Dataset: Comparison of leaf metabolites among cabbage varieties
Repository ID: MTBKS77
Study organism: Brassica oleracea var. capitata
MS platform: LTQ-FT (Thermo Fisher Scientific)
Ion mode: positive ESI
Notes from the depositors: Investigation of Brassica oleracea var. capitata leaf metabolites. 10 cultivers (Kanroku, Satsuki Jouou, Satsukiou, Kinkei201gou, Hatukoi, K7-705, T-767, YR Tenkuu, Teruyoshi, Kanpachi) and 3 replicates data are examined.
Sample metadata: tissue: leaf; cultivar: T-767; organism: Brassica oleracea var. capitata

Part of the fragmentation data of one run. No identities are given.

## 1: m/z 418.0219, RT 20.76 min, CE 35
210.063, 2; 289.000, 14; 339.022, 100

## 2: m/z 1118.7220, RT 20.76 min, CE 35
609.781, 16; 664.211, 19; 894.184, 100; 1064.570, 13

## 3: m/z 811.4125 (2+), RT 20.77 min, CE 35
308.192, 2; 456.257, 2; 538.244, 2; 626.303, 1; 666.181, 14; 667.016, 2; 671.065, 1; 680.172, 48; 680.990, 11; 682.410, 1; 722.774, 11; 723.716, 1; 727.838, 4; 728.686, 2; 736.657, 100; 737.469, 23; 788.220, 21; 788.865, 4; 789.514, 1; 793.133, 6; 793.879, 5; 794.501, 3; 801.860, 5; 802.542, 2; 994.498, 3; 995.318, 2; 996.436, 1; 1065.469, 8; 1066.469, 6; 1137.522, 1; 1164.560, 12; 1165.520, 13; 1166.585, 6; 1221.543, 6; 1222.619, 6; 1223.571, 2

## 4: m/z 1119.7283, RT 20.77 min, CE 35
422.694, 62; 539.339, 25; 589.105, 43; 608.860, 100; 706.492, 79; 894.921, 98; 1015.146, 47; 1100.771, 39

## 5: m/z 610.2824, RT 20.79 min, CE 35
174.094, 3; 192.210, 1; 195.114, 15; 224.234, 3; 236.156, 8; 237.149, 1; 242.294, 1; 334.378, 1; 336.263, 2; 337.321, 2; 348.203, 2; 353.163, 2; 354.199, 1; 365.237, 12; 366.305, 6; 368.211, 11; 369.204, 4; 380.288, 2; 397.215, 100; 398.275, 36; 404.130, 2; 413.222, 2; 434.187, 3; 435.482, 3; 436.217, 13; 437.204, 3; 448.218, 96; 449.227, 34; 560.191, 1; 577.222, 21; 578.299, 13; 591.270, 2; 592.255, 3; 593.184, 1

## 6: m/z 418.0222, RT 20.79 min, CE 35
210.147, 1; 288.909, 13; 339.113, 100; 342.985, 1

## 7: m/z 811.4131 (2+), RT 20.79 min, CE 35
308.287, 4; 421.324, 1; 456.214, 2; 538.252, 1; 626.415, 2; 665.758, 5; 666.441, 13; 671.169, 2; 680.202, 44; 680.982, 16; 681.976, 1; 722.568, 8; 723.210, 8; 727.737, 3; 728.536, 4; 736.722, 100; 737.497, 28; 787.748, 5; 788.586, 23; 793.541, 11; 794.750, 2; 801.627, 3; 802.434, 2; 994.516, 3; 995.410, 3; 1065.401, 5; 1066.397, 6; 1067.508, 2; 1164.506, 13; 1165.496, 14; 1166.427, 6; 1182.224, 1; 1221.617, 5; 1222.689, 8; 1223.516, 3; 1359.682, 2

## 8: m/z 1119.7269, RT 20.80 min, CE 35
350.129, 52; 528.625, 40; 821.393, 67; 893.236, 24; 894.028, 24; 895.036, 78; 939.314, 29; 1004.135, 100; 1006.472, 98; 1039.418, 67; 1097.648, 88; 1100.781, 97

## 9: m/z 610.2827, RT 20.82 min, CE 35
174.217, 2; 192.111, 2; 195.104, 14; 196.160, 1; 236.170, 7; 336.213, 2; 337.301, 1; 348.173, 2; 365.287, 11; 366.292, 4; 368.184, 11; 369.225, 2; 380.202, 2; 397.201, 91; 398.321, 24; 404.237, 1; 413.372, 1; 434.130, 3; 436.206, 13; 437.240, 3; 448.278, 100; 449.263, 21; 577.298, 20; 578.259, 7; 591.362, 2; 592.251, 2; 593.296, 1

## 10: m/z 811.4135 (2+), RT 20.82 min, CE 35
308.176, 3; 456.128, 2; 538.361, 1; 555.344, 2; 666.141, 13; 666.977, 2; 680.104, 48; 680.955, 11; 715.095, 1; 722.613, 16; 723.510, 1; 728.050, 4; 736.637, 100; 737.478, 18; 780.299, 1; 788.269, 15; 789.034, 6; 793.119, 4; 793.990, 5; 801.758, 3; 994.448, 3; 995.574, 2; 1065.423, 7; 1066.491, 5; 1067.539, 1; 1164.535, 13; 1165.611, 12; 1166.648, 3; 1221.556, 5; 1222.547, 5; 1223.550, 2

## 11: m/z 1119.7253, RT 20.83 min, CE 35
602.044, 37; 691.455, 63; 749.169, 29; 774.330, 15; 779.731, 18; 888.078, 45; 925.454, 10; 950.101, 51; 1013.644, 52; 1028.801, 6; 1058.094, 100

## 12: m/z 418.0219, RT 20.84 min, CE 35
210.187, 2; 288.898, 15; 339.031, 100

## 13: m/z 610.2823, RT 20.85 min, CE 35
195.099, 14; 196.192, 2; 224.233, 3; 236.126, 7; 242.173, 1; 334.277, 1; 336.116, 2; 337.214, 1; 348.241, 1; 353.404, 1; 365.243, 11; 366.308, 5; 368.201, 12; 369.293, 3; 380.323, 2; 397.300, 100; 398.280, 25; 404.199, 2; 413.284, 1; 434.201, 3; 436.121, 15; 437.252, 3; 448.148, 97; 449.260, 25; 560.236, 1; 577.237, 22; 578.306, 10; 591.319, 3; 592.297, 3

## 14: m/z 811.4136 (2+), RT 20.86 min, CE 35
308.220, 3; 439.237, 2; 456.271, 2; 538.293, 1; 555.281, 1; 658.055, 2; 666.151, 10; 666.978, 3; 679.795, 25; 680.468, 35; 681.399, 2; 691.614, 2; 722.324, 7; 723.101, 9; 727.718, 5; 728.555, 3; 736.612, 100; 737.470, 21; 780.447, 2; 788.218, 20; 789.013, 4; 792.812, 2; 793.426, 7; 794.162, 5; 801.823, 8; 802.550, 2; 994.431, 3; 995.420, 2; 1065.531, 7; 1066.625, 5; 1164.527, 13; 1165.562, 11; 1166.584, 4; 1221.566, 7; 1222.564, 5; 1223.595, 2

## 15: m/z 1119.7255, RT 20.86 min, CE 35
414.211, 10; 476.246, 29; 489.753, 100; 774.872, 22; 809.418, 15; 823.489, 30

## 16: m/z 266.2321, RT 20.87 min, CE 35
138.064, 2; 166.064, 7; 167.030, 10; 167.989, 2; 174.161, 7; 191.200, 1; 192.035, 1; 195.009, 5; 202.094, 40; 212.173, 2; 216.976, 2; 220.009, 3; 223.003, 2; 230.231, 3; 237.959, 100; 238.961, 5; 242.969, 2; 248.232, 13; 249.075, 38; 250.015, 12; 251.036, 43

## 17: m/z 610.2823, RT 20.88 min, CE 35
174.193, 3; 195.123, 14; 196.191, 2; 224.283, 2; 236.154, 7; 237.210, 2; 242.208, 1; 322.223, 1; 334.273, 1; 336.344, 3; 337.264, 1; 348.274, 2; 354.248, 1; 365.243, 12; 366.213, 5; 368.177, 12; 369.307, 3; 380.075, 2; 397.245, 98; 398.250, 29; 404.287, 1; 413.289, 2; 434.208, 3; 436.169, 14; 437.262, 3; 448.213, 100; 449.198, 28; 560.230, 1; 577.277, 20; 578.303, 9; 591.246, 2; 592.247, 5

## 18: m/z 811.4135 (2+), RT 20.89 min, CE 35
308.218, 3; 421.248, 1; 439.173, 1; 456.136, 2; 538.272, 1; 666.159, 12; 667.055, 4; 671.668, 1; 680.149, 51; 680.987, 11; 722.669, 11; 723.418, 4; 727.273, 1; 727.902, 3; 728.635, 3; 736.657, 100; 737.487, 21; 780.212, 2; 788.136, 18; 789.028, 6; 793.063, 5; 793.740, 7; 801.795, 4; 802.518, 2; 994.375, 3; 995.448, 3; 1065.499, 5; 1066.482, 5; 1067.376, 2; 1136.618, 2; 1164.548, 14; 1165.569, 12; 1166.538, 5; 1221.556, 5; 1222.561, 6; 1223.648, 2

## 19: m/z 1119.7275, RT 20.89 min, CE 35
544.234, 37; 649.670, 13; 750.265, 76; 912.292, 59; 941.518, 69; 957.679, 100; 1013.581, 41; 1039.422, 38

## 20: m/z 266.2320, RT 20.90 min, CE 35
119.107, 1; 137.960, 5; 166.076, 14; 167.018, 6; 168.129, 1; 174.053, 3; 197.110, 1; 202.064, 69; 203.053, 1; 220.823, 4; 222.133, 4; 223.066, 4; 225.017, 3; 230.234, 1; 237.990, 100; 248.188, 6; 249.163, 8; 250.191, 9; 251.078, 29

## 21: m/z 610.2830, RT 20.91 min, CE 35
174.151, 3; 192.169, 2; 195.071, 15; 196.108, 2; 224.216, 2; 236.177, 7; 334.320, 1; 336.197, 2; 337.305, 2; 348.283, 2; 353.324, 1; 354.314, 1; 365.245, 12; 366.286, 6; 368.257, 10; 369.316, 5; 397.256, 96; 398.211, 34; 404.257, 1; 413.280, 1; 434.316, 3; 435.432, 2; 436.263, 14; 437.229, 3; 448.254, 100; 449.264, 34; 560.400, 2; 577.347, 24; 578.399, 13; 591.266, 2; 592.333, 3; 593.234, 1

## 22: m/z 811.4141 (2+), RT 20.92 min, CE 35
308.264, 3; 439.198, 2; 456.265, 3; 555.282, 1; 609.419, 1; 626.292, 1; 666.154, 10; 667.074, 3; 671.293, 1; 679.845, 23; 680.570, 35; 714.072, 1; 722.705, 12; 723.516, 2; 727.902, 6; 728.889, 1; 736.615, 100; 737.553, 22; 780.321, 2; 788.155, 17; 788.949, 6; 793.238, 6; 793.867, 4; 801.676, 4; 994.439, 5; 995.533, 3; 1065.420, 6; 1066.419, 4; 1067.623, 1; 1164.462, 13; 1165.542, 12; 1166.535, 4; 1221.604, 7; 1222.653, 5; 1223.756, 2; 1359.700, 2

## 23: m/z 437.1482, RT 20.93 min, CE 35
179.146, 2; 308.050, 100

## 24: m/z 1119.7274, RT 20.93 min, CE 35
548.377, 100; 948.223, 45; 964.164, 20; 1019.308, 55

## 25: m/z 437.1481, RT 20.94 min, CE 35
130.029, 1; 179.031, 1; 308.069, 100

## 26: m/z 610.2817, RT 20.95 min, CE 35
174.140, 3; 192.117, 2; 195.111, 14; 196.152, 2; 224.158, 2; 236.146, 8; 237.220, 1; 321.995, 1; 334.256, 1; 336.166, 2; 337.208, 2; 348.334, 2; 354.195, 1; 365.269, 13; 366.340, 5; 368.185, 12; 369.216, 3; 380.203, 1; 397.252, 100; 398.260, 35; 404.141, 2; 413.252, 2; 434.256, 3; 436.165, 13; 437.195, 5; 448.203, 95; 449.196, 30; 560.461, 2; 577.309, 22; 578.295, 10; 591.144, 2; 592.219, 4; 593.320, 1

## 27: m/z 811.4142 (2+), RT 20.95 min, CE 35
308.099, 3; 421.261, 2; 456.238, 2; 555.372, 2; 666.219, 13; 667.177, 2; 680.166, 60; 680.998, 14; 682.252, 2; 714.261, 2; 722.702, 16; 723.481, 4; 727.763, 5; 728.697, 4; 736.253, 29; 736.986, 100; 737.957, 3; 788.256, 17; 789.113, 8; 793.120, 4; 793.722, 6; 794.564, 2; 801.745, 3; 802.430, 2; 994.475, 3; 995.541, 3; 1065.450, 6; 1066.490, 8; 1067.466, 2; 1164.469, 11; 1165.560, 16; 1166.629, 5; 1221.504, 4; 1222.560, 8; 1223.438, 3; 1358.951, 2

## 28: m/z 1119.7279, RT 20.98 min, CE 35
654.767, 100; 926.273, 64; 957.723, 23; 962.884, 41; 1055.142, 33

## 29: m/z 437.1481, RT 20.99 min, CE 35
130.125, 1; 179.054, 2; 308.037, 100

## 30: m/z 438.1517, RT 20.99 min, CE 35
130.056, 2; 131.157, 1; 179.163, 2; 308.159, 84; 309.126, 100

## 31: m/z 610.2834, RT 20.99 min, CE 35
192.244, 2; 195.131, 15; 196.220, 2; 224.138, 3; 236.154, 7; 237.199, 1; 242.197, 1; 336.218, 2; 337.261, 1; 348.208, 2; 365.218, 11; 366.180, 4; 367.401, 1; 368.140, 9; 369.201, 3; 380.364, 2; 381.343, 1; 397.298, 100; 398.355, 28; 404.160, 1; 413.282, 1; 434.227, 3; 435.466, 1; 436.250, 12; 437.291, 3; 448.218, 96; 449.247, 28; 560.268, 1; 577.253, 20; 578.268, 11; 580.090, 1; 591.325, 2; 592.343, 3

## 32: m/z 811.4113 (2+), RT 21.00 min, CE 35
308.173, 2; 421.314, 1; 456.165, 3; 538.285, 1; 665.730, 6; 666.546, 14; 680.210, 53; 680.967, 14; 688.883, 1; 722.770, 14; 723.485, 6; 727.865, 3; 728.648, 1; 736.764, 100; 737.581, 19; 764.513, 1; 780.241, 1; 788.313, 20; 789.083, 6; 793.016, 2; 793.770, 8; 794.627, 2; 801.836, 7; 994.377, 3; 995.597, 3; 1065.482, 3; 1066.417, 6; 1137.024, 1; 1164.526, 9; 1165.474, 12; 1166.542, 6; 1221.673, 3; 1222.548, 7; 1223.440, 2; 1224.536, 1; 1359.435, 1

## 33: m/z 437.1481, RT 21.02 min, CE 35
179.094, 2; 308.089, 100

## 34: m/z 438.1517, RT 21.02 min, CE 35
130.053, 1; 179.091, 2; 308.080, 82; 309.077, 100

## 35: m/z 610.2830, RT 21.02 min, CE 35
174.225, 2; 192.148, 2; 195.100, 14; 196.217, 1; 224.286, 2; 236.163, 7; 237.145, 1; 336.273, 2; 337.235, 1; 348.253, 1; 353.281, 1; 354.328, 2; 365.194, 12; 366.179, 5; 368.208, 12; 369.238, 4; 380.409, 2; 397.262, 100; 398.300, 26; 413.309, 2; 434.274, 2; 435.323, 1; 436.209, 13; 437.316, 3; 448.171, 98; 449.214, 26; 577.326, 23; 578.259, 9; 591.186, 3; 592.322, 4

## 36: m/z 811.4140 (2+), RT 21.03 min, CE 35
308.261, 1; 364.404, 2; 439.327, 2; 456.350, 3; 538.273, 2; 665.963, 5; 666.577, 12; 680.212, 54; 681.095, 13; 682.452, 2; 722.802, 16; 723.500, 4; 727.984, 5; 728.795, 3; 736.791, 100; 737.563, 26; 780.253, 3; 788.339, 18; 789.159, 7; 793.468, 3; 794.204, 5; 796.530, 2; 801.894, 4; 802.581, 2; 994.467, 4; 995.303, 2; 1065.491, 7; 1066.466, 8; 1067.523, 2; 1137.563, 1; 1164.532, 11; 1165.495, 16; 1166.591, 7; 1221.619, 3; 1222.500, 7; 1223.645, 2

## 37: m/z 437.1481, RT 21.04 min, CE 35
130.128, 1; 179.188, 2; 308.075, 100

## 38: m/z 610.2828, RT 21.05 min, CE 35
195.175, 15; 196.098, 1; 224.238, 4; 236.217, 7; 237.281, 2; 242.223, 1; 336.254, 2; 337.290, 2; 348.311, 2; 365.266, 10; 366.307, 4; 368.220, 11; 369.228, 3; 380.226, 1; 397.243, 95; 398.255, 27; 404.299, 1; 413.283, 2; 434.206, 2; 435.252, 1; 436.150, 13; 437.265, 3; 448.263, 100; 449.232, 24; 560.289, 1; 577.301, 23; 578.306, 10; 591.261, 2; 592.227, 3; 593.201, 1

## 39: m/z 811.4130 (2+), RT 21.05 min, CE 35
308.197, 3; 439.244, 2; 456.158, 3; 538.254, 2; 555.225, 2; 611.620, 1; 626.287, 2; 666.085, 11; 666.900, 4; 671.069, 1; 679.788, 28; 680.553, 33; 722.376, 7; 723.087, 10; 727.768, 6; 728.500, 2; 736.597, 100; 737.484, 20; 779.570, 1; 780.415, 2; 788.106, 20; 788.960, 4; 792.748, 2; 793.620, 7; 801.652, 5; 994.458, 4; 995.485, 2; 1065.504, 7; 1066.579, 4; 1067.677, 1; 1164.505, 15; 1165.524, 11; 1166.631, 3; 1221.601, 6; 1222.666, 6; 1359.771, 2

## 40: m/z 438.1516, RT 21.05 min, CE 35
130.172, 1; 179.000, 2; 308.136, 76; 309.117, 100
